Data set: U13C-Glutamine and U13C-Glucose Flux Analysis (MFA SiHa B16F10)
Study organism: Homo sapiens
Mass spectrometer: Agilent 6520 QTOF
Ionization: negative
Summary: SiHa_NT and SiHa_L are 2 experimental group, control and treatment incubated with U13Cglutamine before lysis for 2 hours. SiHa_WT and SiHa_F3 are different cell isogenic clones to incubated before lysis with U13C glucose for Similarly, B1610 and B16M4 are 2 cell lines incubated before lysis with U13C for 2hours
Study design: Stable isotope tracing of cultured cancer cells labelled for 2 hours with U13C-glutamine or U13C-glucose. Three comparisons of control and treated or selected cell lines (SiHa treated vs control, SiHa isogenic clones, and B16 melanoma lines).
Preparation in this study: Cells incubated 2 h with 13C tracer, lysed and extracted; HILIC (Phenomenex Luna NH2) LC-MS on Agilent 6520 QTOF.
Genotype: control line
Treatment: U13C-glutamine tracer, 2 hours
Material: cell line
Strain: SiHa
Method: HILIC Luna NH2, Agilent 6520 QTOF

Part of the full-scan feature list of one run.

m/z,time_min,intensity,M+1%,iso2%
465.160,32.93,1.3e3,-,-
409.238,32.95,1.1e3,-,-
234.923,33.00,1.6e3,-,-
264.010,33.02,1.1e3,-,-
412.824,33.02,1.0e3,-,-
848.619,33.02,9.9e2,-,-
194.937,33.03,2.5e3,-,-
211.077,33.07,2.1e3,-,-
272.101,33.08,1.2e3,-,-
291.100,33.08,1.1e3,-,-
264.008,33.17,1.0e3,-,-
257.925,33.18,1.4e3,-,-
370.865,33.18,1.1e3,-,-
249.031,33.20,2.3e3,-,-
194.934,33.27,2.3e3,-,-
270.881,33.28,1.6e3,-,-
254.904,33.28,1.1e3,-,-
176.982,33.28,1.1e3,-,-
234.921,33.30,1.2e3,-,-
214.913,33.32,1.4e3,-,-
332.270,33.33,1.3e3,-,-
327.025,33.33,1.1e3,-,-
294.889,33.33,1.1e3,-,-
192.904,33.35,1.0e3,-,-
473.841,33.37,1.0e3,-,-
370.868,33.42,1.2e3,-,-
266.150,33.42,1.1e3,-,-
234.924,33.45,1.4e3,-,-
209.068,33.47,1.1e3,-,-
473.846,33.50,1.0e3,-,-
409.240,33.52,1.2e3,-,-
352.857,33.53,1.6e3,-,-
465.159,33.53,1.4e3,-,-
406.155,33.62,1.4e3,-,-
274.880,33.62,1.3e3,-,-
208.071,33.68,2.8e3,-,-
257.924,33.70,1.5e3,-,-
325.030,33.73,1.8e3,-,-
209.069,33.73,1.1e3,-,-
465.155,33.82,1.5e3,-,-
